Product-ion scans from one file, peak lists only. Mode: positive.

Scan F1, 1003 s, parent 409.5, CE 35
208.0:16 280.8:15 282.0:13 294.1:78 295.2:22 298.9:10 300.0:13 335.0:17 345.1:20 346.0:19 347.2:11 349.9:13 351.9:100 352.9:15 391.3:27 392.1:19 400.1:12 409.6:16

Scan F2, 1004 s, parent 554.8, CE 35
227.0:8 340.4:7 355.2:10 404.7:22 413.5:52 414.5:6 426.2:9 427.0:7 440.2:7 449.1:8 471.4:14 472.5:7 490.2:17 491.0:6 536.3:15 537.2:6 544.9:67 545.6:100

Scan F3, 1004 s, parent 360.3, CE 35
175.0:37 175.9:26 231.9:51 232.9:100 250.9:56 268.8:56 287.0:45 296.1:49 304.0:31 305.1:28 315.0:37 316.1:27 324.9:66 333.0:29 342.2:69 343.1:66 351.1:48 360.2:29

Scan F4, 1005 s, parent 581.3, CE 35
307.0:4 396.0:3 431.0:6 435.9:4 452.9:21 470.7:4 489.0:7 499.4:6 506.9:9 508.5:25 517.3:19 518.0:4 537.7:4 562.9:10 563.9:53 572.3:100 573.0:58 581.0:3

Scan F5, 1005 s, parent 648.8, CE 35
475.0:27 497.9:21 499.1:46 520.3:44 521.0:93 526.0:34 538.4:34 557.0:67 573.9:20 574.8:31 580.5:20 605.8:23 628.7:26 630.3:70 631.2:100 639.0:63 639.8:42 640.5:34

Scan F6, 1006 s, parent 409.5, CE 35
207.8:10 276.4:9 294.3:100 295.2:9 298.8:8 335.1:7 344.9:18 345.9:23 347.0:7 348.9:8 350.2:8 351.9:82 352.8:12 354.4:10 368.6:7 391.2:19 392.2:22 400.2:18

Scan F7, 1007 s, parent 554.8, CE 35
227.0:5 340.4:7 355.3:6 404.6:13 413.6:39 414.4:3 426.2:8 427.1:6 440.1:5 449.1:7 471.4:8 489.8:7 490.7:10 494.4:3 536.2:7 537.1:5 545.2:100 546.0:13

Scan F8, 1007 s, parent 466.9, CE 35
294.3:45 307.0:43 316.9:26 331.4:63 332.2:33 338.3:26 339.0:100 345.1:24 356.8:44 391.0:27 392.1:27 393.1:37 402.7:34 404.0:24 410.7:26 448.3:49 449.2:84 458.2:40

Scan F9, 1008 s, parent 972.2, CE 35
390.5:5 489.4:6 705.6:47 723.5:6 757.8:7 775.2:6 792.4:6 794.6:5 801.5:35 802.2:8 851.1:25 889.5:5 897.7:5 903.6:7 907.5:61 908.7:13 954.2:100 963.0:25

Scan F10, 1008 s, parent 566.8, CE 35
307.1:14 416.9:9 434.8:100 438.1:14 438.9:9 474.0:3 490.7:4 492.0:7 492.9:9 501.2:3 502.6:6 504.0:4 508.8:4 548.4:9 549.2:9 557.3:12 558.1:9 566.6:3

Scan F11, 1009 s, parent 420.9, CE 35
235.0:19 307.1:50 330.1:29 331.0:43 345.0:47 345.9:35 347.0:38 349.1:22 356.3:29 365.1:28 376.0:31 377.0:41 378.3:30 392.7:26 402.1:28 403.2:47 411.7:100 420.8:42

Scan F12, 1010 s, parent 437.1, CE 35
294.3:2 307.0:2 309.0:23 345.0:100 362.0:1 362.8:3 408.7:2 419.1:1 428.0:1

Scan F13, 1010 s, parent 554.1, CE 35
227.0:6 325.2:5 340.3:7 355.3:8 404.3:13 405.1:4 413.3:34 413.9:8 426.1:8 439.8:5 448.7:6 471.3:11 489.9:11 490.6:4 493.3:6 535.8:11 536.6:7 545.1:100

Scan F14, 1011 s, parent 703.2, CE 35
307.0:40 434.9:64 553.1:14 558.3:11 575.0:100 576.0:13 593.8:9 625.3:7 628.7:12 629.5:9 638.6:13 639.8:15 642.5:9 682.8:7 684.2:26 685.3:17 693.4:22 694.1:20

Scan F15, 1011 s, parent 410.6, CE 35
207.9:38 226.0:39 261.0:46 277.7:31 282.0:52 283.0:41 295.0:72 299.8:37 346.9:65 351.8:41 353.0:33 355.0:42 368.9:38 391.0:35 392.1:52 393.0:79 401.3:53 408.9:100

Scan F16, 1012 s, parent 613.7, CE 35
437.0:43 438.0:9 463.1:16 463.9:7 478.1:12 485.1:32 486.3:84 502.9:7 504.0:10 505.0:32 539.9:9 549.9:8 595.2:36 596.2:100 597.0:36 604.3:15 604.9:12 605.6:11

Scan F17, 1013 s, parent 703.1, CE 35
307.1:46 435.1:67 536.9:6 553.2:9 558.1:10 575.1:100 592.6:6 628.8:10 633.8:8 638.9:20 658.8:6 660.1:7 684.6:20 685.3:11 686.1:9 693.5:24 694.7:9 703.0:7

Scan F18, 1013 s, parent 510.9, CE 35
306.9:28 317.2:15 326.0:13 345.1:47 347.0:15 382.9:84 395.5:19 400.7:24 435.1:22 435.9:78 437.0:100 447.1:11 452.7:15 453.6:11 492.1:14 493.2:41 501.7:91 502.5:39

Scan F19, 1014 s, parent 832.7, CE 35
355.1:9 588.4:8 647.7:14 665.1:11 682.1:12 683.0:16 703.9:46 704.8:48 705.8:8 739.9:9 740.9:10 757.5:34 758.6:100 769.0:15 770.0:12 814.3:33 815.4:25 823.4:9

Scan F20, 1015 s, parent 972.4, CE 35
654.4:5 687.5:7 705.4:47 706.6:9 758.3:6 774.7:5 792.5:6 801.5:41 820.4:6 842.0:5 850.9:20 851.7:5 897.3:5 903.4:5 907.6:67 908.7:9 954.1:100 963.1:25

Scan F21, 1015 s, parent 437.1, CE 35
207.9:1 294.2:1 307.0:1 309.0:24 345.0:100 362.9:3 391.0:1 408.7:2 419.2:1

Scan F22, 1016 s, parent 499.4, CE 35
313.8:4 314.9:1 331.7:2 349.0:3 370.9:11 372.0:2 388.7:4 406.9:2 425.0:5 425.9:1 435.6:7 437.0:1 439.0:2 453.3:1 481.2:6 482.2:2 490.2:100 491.0:17

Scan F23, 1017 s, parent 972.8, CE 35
567.2:6 654.4:5 695.3:5 705.5:50 706.6:7 749.1:5 757.9:6 792.6:8 801.7:47 842.4:5 851.2:20 897.4:6 903.4:6 907.6:62 908.5:13 954.2:100 955.2:5 963.2:45

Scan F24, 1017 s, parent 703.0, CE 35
307.0:55 434.9:82 553.0:14 557.5:9 558.3:8 574.5:25 575.1:100 575.9:11 592.9:11 627.8:13 628.7:21 629.8:12 638.3:12 639.2:9 640.1:8 684.4:20 685.3:12 693.5:40

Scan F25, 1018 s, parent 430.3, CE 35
244.8:55 302.0:39 342.1:47 344.9:26 346.1:32 354.9:25 356.0:48 358.1:24 358.8:42 359.8:100 365.7:43 385.4:29 386.6:22 412.0:47 413.2:22 420.6:44 421.6:22 429.9:20

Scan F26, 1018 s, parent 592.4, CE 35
234.1:13 321.2:17 337.1:6 341.2:8 355.3:12 373.3:6 390.3:7 408.3:43 410.2:8 428.2:16 446.3:12 464.0:12 465.2:16 521.3:9 528.3:8 574.4:88 583.2:100 583.9:24

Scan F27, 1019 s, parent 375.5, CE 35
223.9:26 240.0:9 241.8:13 245.0:7 247.0:8 249.1:12 269.9:15 283.0:10 301.0:7 307.0:100 308.0:7 311.0:85 328.8:15 330.0:15 331.0:10 346.9:9 357.0:9 363.6:8

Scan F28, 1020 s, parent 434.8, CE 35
307.0:100 361.0:2 378.8:2

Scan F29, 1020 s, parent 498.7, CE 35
228.0:1 313.1:1 313.9:1 349.3:3 369.8:3 371.0:6 388.7:3 423.9:2 425.0:2 434.2:1 435.0:3 435.8:2 453.4:2 480.4:6 481.1:4 489.7:100 490.5:17

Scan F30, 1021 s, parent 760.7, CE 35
548.9:21 564.9:16 586.2:17 611.0:54 632.0:63 633.0:100 650.8:24 674.6:19 685.5:27 686.9:80 696.5:32 697.5:27 704.8:19 716.3:21 742.1:70 742.9:33 743.7:17 751.0:18

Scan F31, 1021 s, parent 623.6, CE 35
235.0:6 263.1:10 274.3:4 307.0:8 321.1:4 326.2:6 332.2:12 344.4:30 350.2:7 361.3:4 403.2:8 420.4:4 431.1:14 434.9:10 495.1:14 563.5:4 605.5:54 606.4:100

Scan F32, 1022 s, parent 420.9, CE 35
292.1:23 293.2:19 307.1:41 331.1:27 333.6:20 345.0:44 346.1:41 346.9:29 348.9:27 356.8:40 365.0:26 377.0:33 400.5:19 401.8:30 402.4:25 403.1:48 411.6:100 421.0:33

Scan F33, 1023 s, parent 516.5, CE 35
175.0:26 241.9:16 257.1:26 258.1:14 274.1:16 352.9:32 387.1:16 389.0:38 406.7:26 442.0:18 442.8:27 452.9:17 460.6:21 498.4:57 499.4:100 507.3:15 508.2:18 516.6:17

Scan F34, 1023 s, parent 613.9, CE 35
437.0:17 438.1:7 464.0:6 468.3:8 485.4:17 486.4:100 503.9:7 504.9:14 506.2:5 521.4:3 538.5:5 540.0:5 549.5:4 595.0:15 596.2:62 597.0:25 604.2:6 605.1:18

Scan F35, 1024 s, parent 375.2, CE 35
224.0:27 240.1:11 241.9:13 247.1:6 249.1:12 264.8:6 269.9:21 283.0:8 285.0:5 300.9:12 307.1:100 311.0:85 328.8:13 330.0:5 330.9:12 346.6:13 357.1:9 363.4:8

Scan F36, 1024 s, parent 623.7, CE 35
235.1:7 257.1:4 263.0:9 274.2:4 307.0:7 321.3:4 326.2:6 332.2:12 344.2:27 350.2:7 361.3:5 403.3:8 420.3:4 431.2:15 435.0:11 495.1:16 605.4:46 606.5:100

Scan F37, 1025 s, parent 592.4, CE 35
234.0:7 321.2:14 355.2:12 393.4:7 408.3:45 410.3:10 428.2:15 443.0:11 464.2:15 465.0:24 482.7:9 519.2:9 521.2:7 550.6:10 574.5:72 582.6:11 583.2:100 584.0:46

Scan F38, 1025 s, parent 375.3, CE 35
223.9:27 237.9:8 239.9:11 241.8:11 247.0:8 249.1:16 264.9:8 269.8:15 282.9:11 301.0:9 307.1:100 311.0:77 328.9:10 330.0:9 331.1:8 346.7:11 363.6:6 366.8:6

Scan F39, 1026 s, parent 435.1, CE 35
307.0:100 360.8:2 378.9:2

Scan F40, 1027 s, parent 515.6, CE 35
175.0:31 225.1:9 242.0:24 257.1:46 271.1:21 274.1:12 341.1:19 364.9:13 368.3:5 382.3:5 385.3:7 387.0:16 441.0:12 455.1:5 470.2:7 497.3:32 498.4:100 499.4:11

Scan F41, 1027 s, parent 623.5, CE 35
235.0:6 263.1:7 274.3:5 307.1:6 321.3:5 326.2:8 332.1:12 344.3:28 350.1:7 361.4:5 403.3:7 431.2:16 435.0:13 495.0:16 553.3:4 604.8:7 605.5:48 606.4:100

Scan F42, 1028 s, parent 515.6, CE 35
175.0:31 225.2:6 242.0:22 257.1:45 271.2:16 274.2:10 341.2:17 365.0:11 368.3:6 382.3:8 385.1:7 387.1:12 399.3:7 441.1:11 473.4:6 497.4:24 498.5:100 499.4:18

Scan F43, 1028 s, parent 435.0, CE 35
307.1:100 326.7:1 360.9:2 378.8:2

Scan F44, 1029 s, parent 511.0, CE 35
307.0:29 317.3:13 325.9:10 345.0:41 347.1:15 361.0:14 383.0:56 395.6:14 400.7:18 435.1:9 436.0:16 437.0:100 446.8:9 453.0:13 492.7:21 493.4:26 501.7:69 502.5:32

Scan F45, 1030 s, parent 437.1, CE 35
294.2:1 307.0:1 309.1:22 345.0:100 362.4:2 363.0:2 408.7:2

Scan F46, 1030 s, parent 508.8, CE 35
214.9:3 296.8:1 307.1:3 345.0:10 359.1:3 381.0:9 398.8:3 434.9:100 444.9:4 463.0:1 490.3:1 491.1:4 492.1:1 499.7:8 500.4:5 501.0:1

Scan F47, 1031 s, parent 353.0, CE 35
172.0:11 201.9:11 216.0:12 224.8:100 225.9:16 227.0:28 229.1:11 242.8:23 244.8:22 263.0:10 279.0:10 289.1:53 295.4:8 296.8:61 314.6:12 324.4:8 335.0:14 352.9:9

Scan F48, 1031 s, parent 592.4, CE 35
234.2:11 321.3:24 341.1:11 355.2:20 373.4:8 390.3:10 392.2:6 408.2:56 410.1:13 411.4:7 428.1:21 446.2:13 464.1:8 465.1:9 521.4:13 574.4:100 583.2:39 584.0:9

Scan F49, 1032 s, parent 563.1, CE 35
395.6:1 413.1:2 435.2:3 452.8:2 480.3:1 481.1:1 489.7:4 498.5:3 501.7:4 517.1:1 544.5:3 545.3:17 553.8:100 554.5:23

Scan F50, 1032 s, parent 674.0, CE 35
510.0:18 517.3:33 524.0:24 545.5:21 546.2:27 554.0:18 599.9:24 601.0:22 610.1:32 613.3:35 630.1:40 654.3:15 655.5:100 656.5:81 657.8:21 664.6:21 665.4:30 673.8:23

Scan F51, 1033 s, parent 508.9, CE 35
214.9:2 297.0:1 307.1:3 345.0:9 359.0:2 381.0:9 398.7:3 435.0:100 444.9:2 490.5:2 491.3:2 492.0:1 499.7:5 500.5:6

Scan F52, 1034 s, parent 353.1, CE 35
201.9:17 224.9:100 226.0:20 226.9:32 229.0:9 242.7:25 244.1:11 244.7:19 262.8:8 278.9:11 288.9:51 296.0:10 296.8:77 297.9:9 314.7:9 334.8:22 336.1:9 342.7:11

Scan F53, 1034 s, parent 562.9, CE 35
413.1:2 435.1:3 480.6:2 489.4:1 490.1:2 498.3:2 544.9:12 545.6:5 553.9:100

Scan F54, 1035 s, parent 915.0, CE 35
628.4:15 726.5:8 740.2:20 747.5:8 760.2:19 770.5:8 781.6:16 786.3:35 787.0:100 787.8:14 794.9:8 824.8:20 828.7:8 840.7:45 851.8:14 896.8:45 898.4:10 914.7:20

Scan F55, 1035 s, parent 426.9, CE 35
214.9:73 232.6:26 241.0:100 242.1:8 258.9:15 296.9:8 298.0:22 299.0:21 307.0:24 308.1:11 316.9:7 345.0:69 352.9:10 363.1:8 370.7:7 382.3:9 408.3:13 409.1:17

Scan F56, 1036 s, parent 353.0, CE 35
171.8:10 201.8:11 207.9:11 215.8:14 224.8:100 225.8:14 227.0:21 228.9:11 230.0:10 242.8:27 244.8:20 262.9:11 289.1:52 296.8:64 314.8:8 334.8:39 342.9:9 352.9:9

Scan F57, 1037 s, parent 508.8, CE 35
214.9:5 232.8:2 296.9:3 307.1:5 345.0:16 359.0:6 376.5:2 380.1:2 381.0:18 398.5:6 434.8:100 444.2:1 445.0:4 448.4:1 490.6:4 491.3:2 499.3:3 500.1:18

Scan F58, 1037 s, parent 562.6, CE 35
413.2:2 434.1:1 435.1:3 448.9:2 480.5:3 489.4:2 490.1:3 498.5:3 544.9:21 553.8:100 554.5:4

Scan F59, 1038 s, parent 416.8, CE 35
129.0:5 157.9:6 175.0:100 202.0:3 204.9:6 215.0:6 216.1:7 237.1:5 242.0:6 250.0:8 254.1:26 297.0:3 341.8:4 342.9:4 345.3:7 363.3:12 398.3:21 399.3:30

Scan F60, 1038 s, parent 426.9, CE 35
214.9:56 232.7:16 240.9:100 258.7:19 297.0:4 298.1:27 299.0:19 307.1:15 308.2:9 315.8:7 345.0:40 352.9:5 382.3:8 406.2:5 408.3:12 409.0:13 410.1:5 417.6:8

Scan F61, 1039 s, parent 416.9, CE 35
157.0:4 158.0:5 175.0:100 201.9:4 204.9:7 214.8:5 216.0:6 237.1:4 242.2:6 250.1:7 254.3:29 337.2:4 342.3:3 344.9:4 346.1:4 363.3:11 398.3:14 399.3:28

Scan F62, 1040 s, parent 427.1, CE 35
214.8:100 232.5:33 240.8:8 241.9:12 296.9:8 298.4:6 299.1:31 307.1:27 316.7:7 345.1:80 353.0:9 359.0:9 363.3:6 364.0:7 382.2:13 408.3:14 409.2:18 410.1:9

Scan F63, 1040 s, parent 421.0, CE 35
293.0:33 307.1:82 329.9:25 331.0:69 345.1:61 346.3:24 347.0:44 364.6:38 376.5:46 378.2:26 383.2:30 392.8:30 393.9:30 402.4:51 403.2:62 411.5:100 412.5:37 420.9:28

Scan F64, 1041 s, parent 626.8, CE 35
476.7:51 498.4:43 499.0:100 533.0:17 544.8:18 550.3:16 552.8:35 553.8:78 554.5:20 558.6:20 562.3:60 563.1:33 570.5:17 585.7:18 608.2:32 609.2:90 617.7:77 618.6:16

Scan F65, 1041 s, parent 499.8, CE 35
314.1:7 315.0:33 332.1:9 349.0:8 350.1:9 355.0:8 371.0:20 372.1:21 407.0:8 425.0:23 425.9:10 435.9:23 439.0:7 458.6:8 481.6:32 482.4:13 490.3:100 491.0:87

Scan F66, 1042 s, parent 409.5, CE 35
207.9:15 243.0:9 277.7:18 281.0:19 294.1:92 295.2:13 299.8:17 345.2:26 346.1:22 349.1:17 351.8:100 355.0:9 368.7:12 369.7:13 391.0:26 392.2:25 399.1:9 401.3:9

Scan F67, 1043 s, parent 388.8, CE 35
257.8:19 259.9:13 260.9:38 277.8:17 306.9:15 315.0:100 325.0:31 329.1:79 331.1:10 333.1:11 345.0:14 359.6:13 360.9:19 370.5:24 371.2:28 379.6:12 380.5:13 389.0:23

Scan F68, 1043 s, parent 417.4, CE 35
175.0:100 176.0:28 204.8:60 214.9:44 231.9:53 249.6:45 289.1:36 296.8:25 307.0:22 342.8:41 344.8:46 346.4:27 348.8:23 354.1:90 388.8:32 399.2:38 400.2:41 407.9:42

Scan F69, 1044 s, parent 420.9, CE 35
307.0:78 328.5:28 330.1:28 330.9:44 345.3:33 346.2:37 346.9:32 362.7:35 365.1:51 366.6:36 376.2:28 378.3:29 392.1:37 402.2:81 403.2:83 411.3:100 412.2:57 420.6:28

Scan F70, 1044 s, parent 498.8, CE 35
313.2:1 314.0:2 349.1:3 369.9:3 370.9:8 388.7:4 424.0:2 425.0:3 434.3:2 435.1:2 435.8:4 439.1:2 453.4:2 480.3:4 481.0:4 489.7:100 490.5:22 498.8:1

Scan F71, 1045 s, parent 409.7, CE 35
207.9:19 260.0:26 277.6:22 280.9:18 282.2:31 294.1:80 295.2:23 299.8:17 335.0:25 344.7:18 345.9:60 346.9:23 349.0:20 352.0:100 353.0:25 391.0:33 392.0:28 401.7:18

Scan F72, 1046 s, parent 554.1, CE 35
227.1:5 325.2:5 340.2:6 355.2:8 368.9:3 404.4:14 413.5:39 426.1:12 439.9:4 443.5:3 449.1:4 471.5:10 480.1:3 489.9:16 493.3:9 535.2:4 536.2:17 545.0:100

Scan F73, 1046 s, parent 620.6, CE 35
373.1:13 436.2:18 470.8:51 492.3:55 493.1:55 510.2:14 529.1:15 545.8:26 546.7:27 556.3:24 557.0:18 560.2:16 575.5:15 600.8:19 602.3:100 603.2:79 611.3:18 612.1:31

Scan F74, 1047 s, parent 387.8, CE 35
242.9:71 257.0:100 258.1:46 259.2:29 260.0:42 274.7:25 277.7:49 302.7:19 313.1:26 314.0:30 323.1:33 325.0:30 330.9:22 342.7:54 360.0:19 369.0:39 370.2:37 387.7:23
